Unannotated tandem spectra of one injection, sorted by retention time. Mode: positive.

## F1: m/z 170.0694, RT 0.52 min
82.017 12
82.063 9
113.037 17
151.087 5
152.101 8
153.098 7
163.025 7
170.070 100

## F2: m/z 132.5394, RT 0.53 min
79.016 8
86.095 100
87.100 9
88.013 5
120.026 10
122.013 11
129.025 10

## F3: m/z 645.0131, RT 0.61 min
262.987 66
307.970 34
335.992 42
339.214 27
354.870 32
363.816 42
397.936 45
458.398 48
473.655 47
486.788 22
500.829 27
507.049 48
536.080 25
536.869 26
550.915 41
564.931 27
583.093 25
601.059 22
608.503 52
645.006 100

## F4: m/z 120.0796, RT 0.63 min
78.984 7
93.070 14
96.996 15
118.062 6
120.080 100

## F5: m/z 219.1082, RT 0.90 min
90.052 8
124.071 7
126.041 10
156.098 6
157.101 5
167.046 5
176.950 6
189.039 4
193.001 4
196.924 8
196.955 5
202.108 6
217.103 100
219.109 73

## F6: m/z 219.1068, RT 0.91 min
90.023 10
90.052 7
90.978 7
117.935 8
125.984 8
162.030 6
171.969 12
172.954 10
174.088 8
174.111 12
177.032 9
184.093 10
185.104 6
190.008 5
194.931 8
194.966 6
202.105 9
209.070 8
215.986 8
217.102 100
219.109 84

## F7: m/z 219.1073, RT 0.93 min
143.998 10
147.118 12
149.044 13
158.066 8
177.012 6
195.998 9
207.943 7
217.103 100
219.108 88

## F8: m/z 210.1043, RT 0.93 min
74.939 7
77.062 19
78.062 10
87.041 26
89.058 41
97.988 5
103.038 94
103.072 7
104.041 13
107.071 5
121.047 9
125.956 9
128.073 7
131.075 13
133.086 6
147.062 4
150.068 8
163.096 100
165.097 5
169.956 7
172.967 9
176.979 9
181.962 9
191.092 18
194.944 7
195.121 37

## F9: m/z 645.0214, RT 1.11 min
177.071 35
226.894 20
244.818 24
282.829 33
284.999 27
295.875 28
296.977 35
321.967 29
354.889 25
399.812 29
402.883 28
473.949 52
474.783 22
519.557 37
586.204 24
589.002 38
602.889 25
611.068 30
641.501 25
645.014 100

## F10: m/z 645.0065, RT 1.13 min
83.018 17
248.993 27
267.010 12
283.154 21
287.290 14
308.854 19
318.820 14
343.919 10
405.069 16
412.791 15
471.812 11
488.989 13
500.887 11
510.986 11
522.794 18
568.343 21
584.944 11
597.914 18
599.260 10
605.502 18
620.036 11
623.837 12
625.880 17
641.507 11
645.010 100

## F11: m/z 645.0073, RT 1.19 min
115.036 21
272.897 18
278.993 11
281.985 25
288.019 17
350.941 11
370.833 10
434.839 12
487.038 11
531.565 15
531.817 10
559.082 20
604.525 13
605.478 12
645.011 100

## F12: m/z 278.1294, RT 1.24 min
112.992 14
114.942 10
136.077 35
170.907 10
170.967 20
207.050 15
233.069 23
233.136 13
259.111 100
274.095 11
278.129 25

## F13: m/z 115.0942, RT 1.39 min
79.054 56
93.035 12
97.061 21
115.092 100

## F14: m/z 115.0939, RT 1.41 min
75.026 25
79.054 67
90.942 22
96.080 19
97.062 58
115.096 100

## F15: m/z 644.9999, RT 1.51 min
234.890 57
274.834 65
409.807 88
508.020 35
526.956 55
533.909 37
553.053 43
555.834 45
557.964 100
560.796 47
587.815 43
602.947 35
603.467 31
610.045 31
617.048 35
629.525 45
643.021 35

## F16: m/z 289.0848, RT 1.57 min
90.971 7
135.044 8
200.848 8
202.997 5
220.138 8
227.198 4
249.096 4
262.933 7
264.046 7
264.912 6
267.027 14
267.977 7
286.976 8
287.139 4
289.087 100

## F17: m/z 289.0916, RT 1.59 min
138.960 9
170.995 10
171.136 6
187.040 10
203.002 9
209.921 9
216.944 7
224.932 6
227.204 10
237.987 7
257.035 6
260.928 6
263.074 9
273.054 6
283.054 7
287.244 10
289.090 100

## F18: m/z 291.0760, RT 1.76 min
100.025 5
148.006 5
203.071 6
207.063 6
221.069 8
231.078 12
251.081 9
251.968 4
288.135 5
289.088 100
291.074 40

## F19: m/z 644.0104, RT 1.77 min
241.024 9
255.918 9
257.042 6
289.938 7
321.210 8
338.011 9
376.874 8
403.903 8
410.790 9
420.091 10
421.017 10
423.989 10
459.140 7
473.074 10
477.256 7
511.557 11
513.047 10
527.698 7
538.015 10
562.002 8
564.152 16
586.439 8
586.834 8
594.659 7
603.479 9
617.121 8
644.013 100

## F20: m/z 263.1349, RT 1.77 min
261.131 100
263.136 33

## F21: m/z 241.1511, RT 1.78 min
84.079 9
89.058 100
90.062 34
97.989 9
107.073 10
108.073 8
133.084 55
134.087 34
135.105 9
148.059 13
151.093 9
176.161 16
177.087 9
178.117 33
195.118 20
196.121 14
199.872 6
222.138 6
229.053 12
239.146 12

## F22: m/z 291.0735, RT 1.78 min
177.042 6
195.050 6
221.064 4
231.086 7
247.080 5
251.193 5
266.105 5
276.989 5
289.088 100
291.076 38

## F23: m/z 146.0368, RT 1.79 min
84.958 6
86.058 4
100.028 8
101.059 5
113.033 20
114.971 12
116.945 5
122.037 7
124.012 5
126.046 12
133.033 25
133.959 6
135.047 19
139.050 6
140.030 6
146.040 100

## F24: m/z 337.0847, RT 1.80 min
81.026 7
141.072 7
151.024 7
155.994 11
169.051 7
175.022 7
177.041 29
186.128 6
195.051 10
203.069 6
207.056 6
221.039 7
221.070 27
239.076 6
240.132 10
247.091 11
258.918 7
270.176 9
272.850 7
279.858 6
290.739 6
291.019 8
291.072 100
292.079 8
293.068 14
301.894 7
317.869 9
335.038 7

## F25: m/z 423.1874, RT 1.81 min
91.054 7
193.057 6
207.928 6
261.130 13
274.073 9
313.057 12
322.870 6
325.923 9
327.137 7
334.750 8
343.831 6
354.228 6
355.029 6
355.148 5
359.215 7
368.990 6
376.809 5
376.911 6
377.002 4
383.872 5
384.997 5
388.232 5
390.934 7
423.184 100

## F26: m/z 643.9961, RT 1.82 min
163.944 55
243.972 55
250.938 45
270.091 49
283.823 55
311.943 49
323.325 53
331.928 61
380.070 73
391.188 49
448.998 59
459.195 61
461.142 59
488.804 45
517.862 51
524.880 82
543.105 51
572.318 59
576.972 45
578.062 65
581.322 49
584.067 57
589.485 63
590.975 100
604.023 47
617.783 53
635.036 92
640.972 84

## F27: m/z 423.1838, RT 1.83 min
102.018 8
149.015 12
160.959 8
215.099 15
233.070 7
261.128 13
263.029 9
289.997 9
313.214 12
315.993 7
340.840 8
346.169 8
364.014 11
369.988 11
379.924 10
382.889 6
385.239 9
421.117 7
423.185 100

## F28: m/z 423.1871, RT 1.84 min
93.068 7
137.001 6
187.195 11
211.054 15
232.907 9
251.025 11
256.890 7
257.076 7
261.135 30
262.141 11
295.192 8
331.192 6
335.174 6
337.202 11
338.910 6
353.042 9
355.988 8
357.157 9
357.844 6
358.351 6
364.449 16
371.034 7
393.194 6
396.795 6
404.209 8
421.117 57
421.340 6
423.181 100

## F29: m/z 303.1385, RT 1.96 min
113.053 5
135.117 6
140.066 3
143.881 5
148.897 3
165.054 8
205.045 5
216.027 7
246.973 4
247.067 5
256.891 6
263.876 4
277.854 3
279.074 6
301.089 5
303.141 100

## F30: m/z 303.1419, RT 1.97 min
92.054 7
95.071 10
128.943 7
176.941 7
192.943 7
214.913 7
216.974 12
233.075 6
237.752 6
238.000 6
238.043 7
250.936 10
260.996 9
263.063 6
272.088 5
297.020 12
301.140 12
303.139 100

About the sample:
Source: Homo sapiens
Mass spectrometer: maXis
Study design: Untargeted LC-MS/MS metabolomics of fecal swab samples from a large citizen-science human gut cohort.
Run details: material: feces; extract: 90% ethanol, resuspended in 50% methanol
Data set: AmericanGut3K dataset
Keywords: Fecal
